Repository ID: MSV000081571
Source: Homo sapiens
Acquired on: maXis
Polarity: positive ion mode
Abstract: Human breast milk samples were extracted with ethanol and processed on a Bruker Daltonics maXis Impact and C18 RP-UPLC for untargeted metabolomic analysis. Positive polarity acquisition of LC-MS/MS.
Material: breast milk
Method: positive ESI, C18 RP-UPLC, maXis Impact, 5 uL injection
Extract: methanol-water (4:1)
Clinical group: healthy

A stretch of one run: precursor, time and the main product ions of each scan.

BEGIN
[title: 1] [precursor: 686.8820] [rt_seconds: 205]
"m/z","RA"
"119.079","24"
"167.024","13"
"183.149","61"
"195.077","26"
"202.116","15"
"205.117","14"
"207.090","13"
"208.106","9"
"211.146","63"
"212.099","12"
"230.111","100"
"252.108","32"
"270.120","11"
"282.179","42"
"308.183","15"
"334.193","12"
"365.207","13"
"365.709","15"
"379.179","24"
"412.221","14"
"413.730","17"
"415.254","16"
"416.257","11"
"448.231","49"
"456.278","12"
"462.247","12"
"470.270","23"
"475.241","9"
"478.299","15"
"520.268","11"
"572.329","43"
"572.829","21"
"573.333","12"
"615.356","15"
"622.026","17"
"666.353","13"
END

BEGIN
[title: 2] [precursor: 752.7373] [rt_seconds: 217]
"m/z","RA"
"101.071","14"
"115.085","17"
"129.104","25"
"136.078","49"
"169.131","21"
"183.148","38"
"197.128","24"
"198.124","27"
"199.109","11"
"200.142","11"
"211.143","100"
"226.117","50"
"226.155","29"
"227.105","51"
"261.092","33"
"283.129","20"
"310.211","28"
"311.207","11"
"323.178","11"
"338.136","12"
"339.200","13"
"340.185","22"
"341.187","12"
"423.228","15"
"452.218","16"
"535.322","14"
"600.273","13"
"641.360","17"
"649.325","18"
"699.330","14"
"704.050","11"
"713.392","11"
"714.707","16"
"740.427","17"
"741.425","12"
"752.741","74"
END

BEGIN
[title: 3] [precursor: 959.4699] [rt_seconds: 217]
"m/z","RA"
"86.099","3"
"171.114","2"
"183.150","29"
"184.152","3"
"189.122","7"
"211.144","24"
"212.145","5"
"286.175","100"
"287.178","15"
"288.180","4"
"385.243","3"
"788.119","2"
"830.628","3"
"858.396","5"
"858.894","5"
"859.148","3"
"887.922","2"
"955.778","2"
END

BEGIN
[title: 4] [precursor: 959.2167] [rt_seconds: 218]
"m/z","RA"
"86.098","3"
"171.109","2"
"183.148","25"
"184.156","4"
"189.124","6"
"211.144","20"
"212.146","4"
"286.175","100"
"287.177","18"
"288.178","2"
"385.246","6"
"386.245","3"
"729.356","3"
"825.880","4"
"858.404","6"
"858.662","3"
"858.901","4"
"859.395","4"
END

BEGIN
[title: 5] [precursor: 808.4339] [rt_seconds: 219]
"m/z","RA"
"136.075","61"
"169.133","50"
"183.151","70"
"197.129","27"
"205.118","48"
"211.147","50"
"230.114","41"
"252.111","43"
"280.166","92"
"282.179","67"
"298.176","38"
"332.182","28"
"334.188","35"
"365.206","37"
"365.711","27"
"379.174","33"
"413.719","58"
"414.225","30"
"426.228","35"
"448.232","65"
"450.210","30"
"462.235","27"
"476.233","61"
"476.744","52"
"567.293","28"
"572.337","29"
"572.826","40"
"576.298","32"
"578.268","94"
"579.271","36"
"615.357","42"
"632.334","32"
"666.353","35"
"691.349","100"
"729.402","77"
"730.394","30"
END

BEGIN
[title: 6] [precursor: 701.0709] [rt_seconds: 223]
"m/z","RA"
"169.133","29"
"183.152","62"
"197.128","17"
"200.102","100"
"201.087","44"
"211.143","86"
"212.146","14"
"218.114","35"
"226.120","93"
"233.126","21"
"243.146","38"
"325.190","16"
"339.204","38"
"339.705","15"
"340.204","14"
"354.173","48"
"355.190","26"
"356.192","14"
"365.202","19"
"382.215","13"
"414.235","41"
"436.238","23"
"438.252","14"
"450.231","14"
"453.249","69"
"524.326","20"
"535.306","14"
"549.339","18"
"550.341","15"
"552.318","50"
"566.354","16"
"663.382","15"
"664.377","13"
"677.396","47"
"678.411","23"
"682.880","22"
END

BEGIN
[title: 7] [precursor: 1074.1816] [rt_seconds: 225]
"m/z","RA"
"183.150","21"
"186.079","4"
"186.119","3"
"189.120","6"
"211.143","25"
"212.145","4"
"233.077","5"
"286.175","100"
"287.177","13"
"385.247","6"
"386.249","4"
"435.694","3"
"632.838","3"
"665.110","3"
"686.424","3"
"701.986","3"
"807.016","4"
"845.402","4"
"863.126","4"
"868.383","6"
"875.389","3"
"896.754","5"
"898.468","3"
"902.394","7"
"937.088","4"
"940.432","6"
"974.445","3"
"978.781","5"
"979.139","7"
"979.455","4"
"980.458","4"
"1009.527","5"
"1011.463","6"
"1050.140","3"
"1057.051","4"
"1074.175","4"
END

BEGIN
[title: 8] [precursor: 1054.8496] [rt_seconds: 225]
"m/z","RA"
"133.059","13"
"183.154","27"
"184.153","9"
"197.128","10"
"199.067","8"
"204.083","8"
"211.144","43"
"212.147","8"
"227.119","11"
"228.172","100"
"229.174","28"
"244.085","14"
"315.138","10"
"316.141","8"
"327.240","11"
"366.135","10"
"371.218","8"
"414.241","8"
"453.230","8"
"485.951","8"
"556.281","8"
"644.005","8"
"844.991","10"
"846.044","8"
"889.989","9"
"902.739","9"
"940.098","12"
"940.443","13"
"945.779","8"
"978.795","20"
"979.131","10"
"1043.622","8"
"1051.096","21"
"1051.593","29"
"1052.096","20"
"1052.602","11"
END

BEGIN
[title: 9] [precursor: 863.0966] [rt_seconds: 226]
"m/z","RA"
"129.105","10"
"143.073","4"
"143.115","8"
"157.134","55"
"158.138","9"
"183.147","9"
"185.128","5"
"185.165","6"
"227.066","7"
"228.167","5"
"229.154","100"
"230.158","13"
"238.145","4"
"240.134","9"
"244.102","5"
"272.167","4"
"286.110","4"
"340.151","5"
"428.217","11"
"585.342","4"
"593.305","5"
"612.657","4"
"644.024","4"
"665.842","4"
"687.304","7"
"692.366","5"
"729.403","5"
"733.364","4"
"733.849","4"
"735.392","4"
"775.398","4"
"788.934","4"
"853.779","4"
END

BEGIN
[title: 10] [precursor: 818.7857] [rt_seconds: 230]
"m/z","RA"
"136.076","11"
"169.133","20"
"171.149","47"
"183.151","9"
"197.128","24"
"198.122","16"
"199.110","10"
"199.143","100"
"200.147","9"
"211.143","8"
"226.118","69"
"226.153","21"
"227.105","19"
"261.091","6"
"267.201","8"
"283.126","10"
"310.212","13"
"312.229","15"
"340.184","14"
"341.194","6"
"422.242","11"
"423.241","7"
"452.205","8"
"508.349","7"
"511.778","5"
"565.305","8"
"600.268","6"
"649.335","12"
"649.675","8"
"649.999","10"
"715.038","15"
"715.381","7"
"740.430","9"
"741.436","8"
"752.396","10"
"752.744","16"
END

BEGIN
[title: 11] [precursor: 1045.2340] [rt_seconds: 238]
"m/z","RA"
"136.075","29"
"169.133","31"
"197.128","39"
"205.118","27"
"209.056","24"
"243.111","85"
"252.113","25"
"280.163","48"
"298.175","46"
"355.124","31"
"372.152","100"
"408.226","33"
"415.258","27"
"426.233","45"
"448.231","51"
"468.209","24"
"485.234","51"
"486.243","25"
"572.331","59"
"572.827","32"
"598.317","37"
"644.836","42"
"645.331","26"
"687.380","30"
"701.385","30"
"701.878","34"
"729.411","32"
"782.906","47"
"783.405","48"
"784.939","72"
"785.443","43"
"862.480","80"
"863.479","30"
"931.490","30"
"987.011","28"
"996.025","35"
END

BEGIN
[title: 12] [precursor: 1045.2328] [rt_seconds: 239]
"m/z","RA"
"132.077","26"
"169.134","34"
"183.149","22"
"197.127","42"
"205.118","30"
"211.145","23"
"226.082","28"
"230.113","21"
"243.108","100"
"280.166","33"
"298.175","46"
"372.150","88"
"408.226","23"
"415.253","20"
"426.234","49"
"448.230","30"
"485.236","70"
"572.330","39"
"572.830","23"
"598.318","43"
"644.837","30"
"645.335","23"
"666.363","21"
"687.383","35"
"687.884","20"
"701.376","30"
"701.878","28"
"729.401","38"
"782.912","27"
"783.408","33"
"784.939","42"
"785.442","44"
"862.475","61"
"863.485","37"
"933.515","25"
"996.021","19"
END

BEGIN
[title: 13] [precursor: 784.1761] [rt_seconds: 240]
"m/z","RA"
"110.072","18"
"115.049","20"
"132.076","17"
"136.078","24"
"169.132","51"
"183.149","68"
"197.128","21"
"205.122","35"
"211.141","28"
"212.103","22"
"226.081","75"
"230.113","19"
"243.108","92"
"243.135","21"
"252.108","38"
"266.125","29"
"280.166","51"
"298.177","30"
"334.186","17"
"355.128","21"
"365.202","20"
"372.149","100"
"379.172","24"
"448.229","39"
"464.225","23"
"468.208","18"
"485.237","36"
"519.266","16"
"572.328","24"
"572.824","18"
"577.302","40"
"598.327","17"
"599.321","17"
"644.836","23"
"729.396","33"
"740.381","16"
END

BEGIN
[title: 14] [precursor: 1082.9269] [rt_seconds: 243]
"m/z","RA"
"110.072","40"
"169.134","56"
"183.150","39"
"197.127","39"
"205.120","46"
"252.110","34"
"280.165","42"
"298.173","48"
"356.193","33"
"372.153","39"
"415.257","36"
"426.234","85"
"448.225","43"
"485.234","91"
"572.326","74"
"572.838","35"
"581.300","33"
"598.318","41"
"691.357","47"
"701.377","36"
"711.397","41"
"729.403","56"
"758.418","41"
"785.442","81"
"785.952","67"
"824.488","34"
"839.449","35"
"862.471","100"
"863.476","42"
"938.519","32"
"939.537","40"
"988.538","35"
"1043.061","33"
"1043.560","55"
"1052.552","50"
"1082.920","52"
END

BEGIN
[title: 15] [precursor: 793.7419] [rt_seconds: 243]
"m/z","RA"
"169.134","17"
"183.149","17"
"185.055","10"
"185.093","11"
"197.127","9"
"203.065","12"
"211.145","37"
"213.086","100"
"214.088","16"
"228.173","15"
"230.114","13"
"231.063","9"
"256.127","12"
"282.107","8"
"284.125","81"
"339.202","55"
"340.205","11"
"399.153","10"
"425.130","10"
"443.138","32"
"502.285","11"
"514.179","62"
"515.184","15"
"615.840","8"
"622.346","14"
"622.677","25"
"646.034","9"
"716.720","45"
"717.055","29"
"717.389","33"
"717.724","14"
"755.415","20"
"763.924","93"
"764.428","68"
"764.931","40"
"765.427","15"
END

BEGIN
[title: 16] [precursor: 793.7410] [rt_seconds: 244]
"m/z","RA"
"169.094","8"
"169.136","8"
"183.148","39"
"184.154","8"
"185.094","17"
"197.130","15"
"211.144","33"
"213.087","100"
"214.089","15"
"228.168","8"
"230.116","8"
"231.061","14"
"284.125","72"
"285.127","14"
"298.177","10"
"328.110","13"
"339.203","58"
"381.179","8"
"425.129","11"
"443.142","18"
"466.270","8"
"514.177","41"
"515.180","24"
"615.340","9"
"622.350","18"
"622.687","13"
"623.020","10"
"665.871","8"
"716.726","26"
"717.055","31"
"717.392","21"
"717.724","14"
"763.924","77"
"764.424","70"
"764.920","37"
"765.424","11"
END

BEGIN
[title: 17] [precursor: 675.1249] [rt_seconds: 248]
"m/z","RA"
"120.080","28"
"129.101","26"
"171.114","13"
"181.096","32"
"198.131","20"
"199.108","19"
"217.134","69"
"218.135","14"
"226.120","71"
"226.155","100"
"245.128","47"
"313.197","17"
"339.205","14"
"339.240","39"
"371.224","13"
"440.294","19"
"444.247","36"
"445.236","15"
"448.253","13"
"456.258","36"
"484.788","19"
"507.225","47"
"508.225","18"
"555.315","18"
"573.317","75"
"574.324","32"
"575.339","23"
"583.839","40"
"584.336","13"
"612.373","23"
"613.363","19"
"618.389","14"
"626.380","16"
"631.368","19"
"640.374","45"
"640.881","31"
END

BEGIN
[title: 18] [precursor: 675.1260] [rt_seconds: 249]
"m/z","RA"
"120.083","44"
"129.102","60"
"139.089","16"
"171.113","29"
"187.153","15"
"197.104","30"
"197.129","14"
"198.124","22"
"214.127","15"
"217.134","50"
"226.118","100"
"226.156","77"
"245.128","39"
"263.108","14"
"268.131","19"
"270.177","21"
"286.142","17"
"296.176","21"
"313.199","20"
"339.240","38"
"392.206","16"
"416.239","17"
"444.238","28"
"456.262","21"
"476.281","14"
"485.290","14"
"507.220","37"
"508.226","17"
"573.321","74"
"574.333","16"
"612.365","15"
"626.378","15"
"631.379","16"
"640.376","39"
"640.882","27"
"641.376","34"
END

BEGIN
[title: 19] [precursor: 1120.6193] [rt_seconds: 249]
"m/z","RA"
"169.132","42"
"183.150","40"
"197.130","69"
"199.179","71"
"211.145","38"
"227.179","58"
"243.112","41"
"280.165","47"
"341.216","39"
"358.244","41"
"372.149","57"
"408.227","48"
"415.251","32"
"426.230","58"
"448.229","35"
"572.324","35"
"577.317","38"
"598.318","82"
"666.373","33"
"687.389","38"
"711.393","50"
"757.917","50"
"758.423","38"
"784.947","82"
"785.446","100"
"862.469","65"
"866.478","35"
"895.981","50"
"896.495","53"
"896.985","31"
"933.529","32"
"938.577","39"
"1052.595","37"
"1108.609","48"
"1109.115","34"
"1120.622","77"
END

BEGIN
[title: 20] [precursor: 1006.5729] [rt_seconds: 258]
"m/z","RA"
"138.058","12"
"147.077","9"
"205.140","7"
"210.042","8"
"226.151","9"
"227.103","8"
"233.128","12"
"244.128","100"
"245.133","24"
"323.174","15"
"324.181","8"
"354.176","21"
"366.137","9"
"407.189","18"
"454.264","7"
"467.890","7"
"492.920","8"
"504.245","61"
"505.250","8"
"552.318","12"
"564.311","9"
"603.312","10"
"604.324","13"
"635.394","7"
"726.683","9"
"762.459","14"
"794.845","7"
"806.417","7"
"809.455","8"
"855.317","7"
"893.954","8"
"905.484","11"
"939.086","7"
"942.768","8"
"965.557","9"
"1003.201","7"
END

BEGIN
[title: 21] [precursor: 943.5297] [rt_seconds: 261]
"m/z","RA"
"117.103","17"
"169.135","27"
"183.147","29"
"197.130","48"
"200.102","23"
"205.119","47"
"211.109","24"
"211.143","25"
"228.133","94"
"252.111","25"
"280.164","46"
"298.177","33"
"298.217","22"
"299.172","100"
"300.174","25"
"334.188","20"
"365.202","23"
"367.233","20"
"408.226","19"
"412.254","39"
"415.252","19"
"426.233","29"
"427.232","18"
"448.227","23"
"449.227","17"
"497.342","19"
"525.340","26"
"572.330","47"
"572.826","27"
"638.424","17"
"666.357","24"
"729.399","36"
"784.947","20"
"862.470","41"
"933.512","33"
"939.529","33"
END

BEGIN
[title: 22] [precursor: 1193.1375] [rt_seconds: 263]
"m/z","RA"
"126.053","11"
"138.054","27"
"148.960","3"
"168.066","26"
"186.077","12"
"197.135","5"
"200.101","3"
"204.086","51"
"205.092","5"
"212.140","4"
"242.147","5"
"325.181","5"
"326.181","5"
"366.139","100"
"367.140","17"
"367.250","3"
"368.156","4"
"396.222","8"
"448.234","4"
"466.237","4"
"495.294","5"
"509.310","8"
"566.337","4"
"622.382","5"
"633.296","4"
"655.875","4"
"707.393","3"
"731.254","6"
"732.286","4"
"803.951","3"
"809.460","4"
"838.186","3"
"862.476","7"
"863.470","3"
"866.482","4"
"1163.710","5"
END

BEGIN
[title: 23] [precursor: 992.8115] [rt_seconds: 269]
"m/z","RA"
"110.072","32"
"136.076","50"
"169.133","87"
"183.148","48"
"197.128","100"
"205.118","54"
"211.144","41"
"230.115","40"
"280.166","58"
"282.182","35"
"298.175","58"
"325.185","40"
"365.209","34"
"396.228","60"
"424.254","27"
"426.235","64"
"448.230","34"
"495.296","35"
"509.309","42"
"519.266","29"
"572.328","56"
"572.827","46"
"577.319","26"
"603.347","25"
"608.375","37"
"622.391","34"
"660.388","30"
"691.358","25"
"721.458","34"
"729.409","51"
"740.368","23"
"834.540","34"
"862.479","71"
"863.479","34"
"934.517","22"
"939.545","22"
END

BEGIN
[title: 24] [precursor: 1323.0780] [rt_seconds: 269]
"m/z","RA"
"168.068","5"
"169.135","15"
"197.128","14"
"204.086","8"
"228.134","4"
"296.197","9"
"325.189","12"
"326.191","4"
"366.137","8"
"396.225","11"
"415.254","5"
"424.256","17"
"425.257","5"
"495.294","18"
"496.298","6"
"509.307","12"
"510.315","4"
"529.299","4"
"608.374","21"
"609.382","7"
"622.392","12"
"666.356","5"
"721.458","12"
"722.469","5"
"735.474","7"
"785.447","4"
"834.545","9"
"835.550","5"
"862.482","11"
"1118.639","4"
"1119.154","4"
"1143.652","8"
"1144.647","4"
"1154.635","6"
"1200.175","4"
"1323.078","100"
END

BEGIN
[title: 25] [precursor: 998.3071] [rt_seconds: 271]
"m/z","RA"
"110.072","21"
"136.074","24"
"169.133","61"
"183.149","41"
"197.128","100"
"198.133","19"
"205.118","46"
"211.144","32"
"230.114","26"
"252.111","27"
"280.165","41"
"282.183","29"
"296.197","21"
"325.187","53"
"365.207","18"
"396.227","26"
"415.257","27"
"424.255","19"
"426.233","30"
"448.233","25"
"495.290","38"
"509.309","20"
"572.322","33"
"572.831","27"
"583.324","26"
"603.346","32"
"608.373","26"
"659.893","23"
"666.366","18"
"721.457","24"
"722.465","23"
"729.404","38"
"834.544","19"
"862.477","30"
"933.516","18"
"998.308","71"
END

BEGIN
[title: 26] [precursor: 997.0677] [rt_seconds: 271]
"m/z","RA"
"101.071","33"
"110.070","30"
"136.077","51"
"169.133","89"
"183.148","51"
"197.127","99"
"205.116","67"
"211.144","61"
"252.109","53"
"280.165","100"
"282.183","39"
"296.200","30"
"298.176","56"
"315.201","33"
"325.189","58"
"365.205","31"
"379.173","34"
"396.224","54"
"415.253","44"
"426.232","73"
"448.231","48"
"464.223","33"
"509.309","32"
"572.325","36"
"572.831","49"
"603.346","70"
"608.374","38"
"609.379","35"
"622.386","45"
"721.463","42"
"722.465","36"
"729.399","62"
"834.538","37"
"862.479","41"
"863.478","40"
"933.515","41"
END

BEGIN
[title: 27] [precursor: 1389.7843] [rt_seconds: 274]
"m/z","RA"
"110.072","12"
"138.053","20"
"183.150","87"
"185.167","18"
"204.092","37"
"211.143","83"
"213.157","32"
"214.161","19"
"226.118","31"
"227.119","15"
"310.214","100"
"311.220","13"
"324.230","18"
"354.175","38"
"366.139","37"
"367.149","16"
"395.304","18"
"396.224","13"
"411.242","14"
"423.291","49"
"453.250","29"
"552.307","30"
"566.340","16"
"663.381","16"
"682.389","17"
"763.416","13"
"764.414","18"
"893.532","14"
"1135.625","13"
"1143.649","13"
"1261.738","13"
"1336.499","31"
"1336.746","24"
"1336.979","12"
"1337.042","13"
"1389.781","90"
END

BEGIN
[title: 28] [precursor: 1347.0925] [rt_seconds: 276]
"m/z","RA"
"138.055","16"
"143.118","25"
"168.066","17"
"169.136","18"
"197.128","31"
"204.089","23"
"252.107","18"
"268.164","20"
"325.188","100"
"326.189","32"
"366.134","24"
"396.225","48"
"397.227","17"
"495.294","23"
"509.308","48"
"510.316","21"
"566.329","41"
"580.343","16"
"622.392","28"
"666.357","22"
"679.413","38"
"680.410","16"
"735.472","22"
"784.937","28"
"785.448","30"
"792.497","29"
"862.481","17"
"863.472","21"
"905.597","28"
"1143.649","31"
"1144.654","26"
"1154.641","18"
"1290.053","21"
"1290.412","19"
"1290.726","23"
"1347.089","37"
END

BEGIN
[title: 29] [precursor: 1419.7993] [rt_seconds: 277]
"m/z","RA"
"168.066","11"
"169.131","11"
"183.149","66"
"185.166","35"
"204.086","20"
"211.144","47"
"212.146","13"
"213.158","43"
"226.120","30"
"282.178","11"
"310.212","100"
"311.215","18"
"312.221","14"
"354.179","32"
"355.175","13"
"395.302","21"
"423.295","32"
"424.297","12"
"448.232","12"
"453.243","37"
"552.310","44"
"572.824","11"
"762.467","11"
"862.489","13"
"863.476","11"
"1144.639","14"
"1309.244","16"
"1361.769","18"
"1362.026","13"
"1414.550","15"
"1414.807","41"
"1415.055","21"
"1415.303","28"
"1415.556","26"
"1415.804","18"
"1419.793","35"
END

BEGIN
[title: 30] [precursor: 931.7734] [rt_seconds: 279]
"m/z","RA"
"110.073","43"
"129.103","36"
"136.077","22"
"171.114","21"
"183.150","60"
"198.120","28"
"199.110","20"
"211.144","93"
"217.135","36"
"226.121","100"
"245.130","26"
"268.129","23"
"268.164","29"
"282.183","23"
"286.140","18"
"294.184","23"
"318.143","25"
"326.214","25"
"367.237","20"
"381.216","21"
"410.235","24"
"453.244","21"
"475.783","18"
"484.787","36"
"485.286","17"
"507.226","28"
"626.372","20"
"631.368","18"
"640.373","56"
"640.878","28"
"641.362","17"
"753.444","29"
"770.462","19"
"893.489","18"
"894.502","17"
"931.764","60"
END

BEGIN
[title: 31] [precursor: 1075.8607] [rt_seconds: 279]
"m/z","RA"
"115.086","5"
"120.080","5"
"136.077","12"
"138.057","4"
"169.132","4"
"183.149","11"
"185.164","10"
"198.131","7"
"211.142","13"
"212.149","4"
"213.163","10"
"215.139","100"
"216.140","9"
"217.136","9"
"226.124","12"
"233.128","10"
"243.106","4"
"243.141","4"
"282.185","4"
"310.211","12"
"311.217","8"
"324.225","6"
"344.199","5"
"354.178","6"
"356.186","4"
"378.201","9"
"379.204","4"
"423.293","6"
"453.240","8"
"485.239","4"
"552.313","8"
"553.302","4"
"577.311","4"
"776.461","4"
"880.474","4"
"954.506","4"
END

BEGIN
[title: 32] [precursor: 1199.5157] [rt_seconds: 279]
"m/z","RA"
"138.055","31"
"157.133","28"
"169.133","29"
"183.151","42"
"197.128","44"
"198.123","27"
"205.118","27"
"211.144","49"
"226.119","70"
"280.165","53"
"282.181","34"
"323.171","44"
"325.185","26"
"354.175","71"
"408.222","30"
"426.233","39"
"453.244","41"
"572.331","41"
"572.828","34"
"666.361","30"
"729.400","26"
"777.440","27"
"784.447","37"
"784.943","54"
"785.441","23"
"862.475","54"
"863.481","27"
"873.545","25"
"889.528","41"
"890.024","21"
"890.516","21"
"905.492","25"
"933.512","21"
"1143.651","100"
"1144.665","55"
"1145.643","32"
END

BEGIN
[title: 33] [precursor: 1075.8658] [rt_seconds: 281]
"m/z","RA"
"86.097","12"
"136.074","10"
"183.150","43"
"184.113","12"
"185.167","29"
"198.123","12"
"209.088","9"
"211.146","21"
"212.151","11"
"213.166","11"
"215.140","100"
"216.142","14"
"217.137","14"
"226.119","49"
"243.108","9"
"245.127","17"
"261.120","11"
"266.117","10"
"310.212","30"
"324.228","11"
"340.156","16"
"354.171","19"
"356.194","13"
"378.195","16"
"410.235","18"
"423.292","14"
"425.255","11"
"436.249","11"
"437.215","13"
"453.244","14"
"454.249","10"
"464.226","15"
"550.295","13"
"578.296","10"
"788.431","11"
"854.418","13"
END

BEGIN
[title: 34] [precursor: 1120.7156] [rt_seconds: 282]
"m/z","RA"
"136.076","19"
"169.098","25"
"183.148","36"
"198.123","22"
"211.144","78"
"217.134","27"
"226.118","100"
"233.126","25"
"245.128","30"
"261.121","39"
"268.166","46"
"299.206","22"
"324.230","18"
"339.205","18"
"340.158","34"
"340.190","27"
"340.250","18"
"341.186","23"
"344.204","22"
"367.232","47"
"408.193","18"
"410.239","63"
"411.241","17"
"453.243","23"
"473.238","50"
"474.245","21"
"480.319","22"
"550.304","24"
"566.325","19"
"578.296","40"
"578.332","21"
"777.478","18"
"917.496","23"
"1038.545","19"
"1088.172","18"
"1088.498","17"
END

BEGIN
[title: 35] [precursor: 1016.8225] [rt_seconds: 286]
"m/z","RA"
"129.105","19"
"136.077","15"
"169.133","32"
"183.150","68"
"197.127","32"
"198.123","24"
"211.143","95"
"217.135","20"
"226.119","100"
"226.158","16"
"233.126","20"
"245.130","22"
"261.121","17"
"268.169","20"
"300.194","47"
"324.228","19"
"327.167","15"
"340.162","30"
"345.177","16"
"396.224","20"
"410.236","23"
"436.257","26"
"453.243","17"
"459.229","18"
"473.241","25"
"550.300","23"
"572.330","22"
"573.330","17"
"578.292","17"
"579.293","15"
"584.807","20"
"592.356","16"
"636.294","29"
"705.430","15"
"816.645","17"
"873.422","20"
END

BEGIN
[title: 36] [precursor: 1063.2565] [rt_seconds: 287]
"m/z","RA"
"115.087","5"
"136.081","4"
"183.149","14"
"184.154","4"
"198.123","7"
"211.144","13"
"214.146","3"
"226.118","50"
"227.119","8"
"245.128","3"
"248.122","6"
"322.185","4"
"323.175","10"
"327.163","5"
"328.165","5"
"339.200","5"
"345.176","100"
"346.177","14"
"347.180","4"
"408.259","9"
"436.254","20"
"437.260","6"
"438.258","3"
"453.285","4"
"461.289","3"
"535.319","6"
"555.313","11"
"556.311","4"
"598.296","5"
"697.378","5"
"735.927","3"
"780.427","11"
"781.430","9"
"961.560","3"
"1049.553","3"
"1050.576","4"
END

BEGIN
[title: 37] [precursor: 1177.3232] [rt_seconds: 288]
"m/z","RA"
"169.098","40"
"183.149","73"
"211.144","60"
"226.119","100"
"245.127","33"
"261.128","30"
"268.164","42"
"282.183","26"
"318.145","45"
"339.239","23"
"340.163","48"
"344.194","28"
"367.234","46"
"410.240","42"
"411.242","25"
"437.217","42"
"453.247","39"
"465.217","25"
"473.236","57"
"474.240","20"
"480.314","22"
"566.329","41"
"578.295","48"
"683.377","22"
"776.462","26"
"788.436","21"
"965.109","22"
"973.496","26"
"974.000","33"
"1071.555","69"
"1072.060","64"
"1072.556","51"
"1073.055","23"
"1127.202","29"
"1127.542","23"
"1129.100","20"
END

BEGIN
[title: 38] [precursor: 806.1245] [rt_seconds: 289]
"m/z","RA"
"120.080","36"
"129.102","14"
"136.077","24"
"169.099","16"
"183.150","45"
"198.123","26"
"209.093","14"
"211.145","51"
"217.132","30"
"226.118","100"
"227.103","31"
"233.129","20"
"240.136","15"
"244.166","24"
"245.128","31"
"261.121","20"
"268.164","32"
"282.182","14"
"318.144","18"
"324.229","11"
"339.200","17"
"340.163","32"
"340.184","26"
"367.234","15"
"410.239","27"
"436.252","13"
"437.219","20"
"453.245","26"
"460.221","11"
"465.212","12"
"471.224","12"
"473.237","26"
"566.327","18"
"578.300","22"
"600.272","17"
"677.396","12"
END

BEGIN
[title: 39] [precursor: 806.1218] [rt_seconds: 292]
"m/z","RA"
"115.088","20"
"129.101","19"
"136.077","22"
"169.099","20"
"183.150","56"
"185.094","21"
"197.130","13"
"198.125","21"
"211.144","73"
"212.153","15"
"217.133","14"
"225.133","16"
"226.118","100"
"226.154","13"
"227.102","34"
"233.129","25"
"244.166","25"
"245.130","27"
"261.124","21"
"268.165","54"
"282.185","29"
"324.232","16"
"339.203","15"
"339.234","19"
"340.167","32"
"344.200","13"
"367.237","21"
"410.237","40"
"437.227","20"
"453.230","15"
"460.216","13"
"465.214","17"
"473.239","19"
"566.322","19"
"578.301","28"
"677.392","15"
END

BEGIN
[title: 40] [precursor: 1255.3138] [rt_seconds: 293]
"m/z","RA"
"129.103","17"
"169.096","35"
"183.151","34"
"211.143","65"
"226.118","100"
"233.128","19"
"245.128","24"
"268.163","40"
"299.207","19"
"315.202","56"
"318.144","27"
"324.227","23"
"340.163","35"
"367.233","35"
"410.238","45"
"411.242","23"
"437.221","27"
"438.224","16"
"453.244","50"
"454.251","19"
"465.207","22"
"473.239","41"
"474.242","18"
"550.301","19"
"566.326","42"
"578.302","26"
"619.824","30"
"620.322","35"
"620.822","18"
"677.391","24"
"776.473","24"
"889.546","27"
"1013.530","17"
"1127.206","18"
"1238.644","23"
"1239.648","22"
END
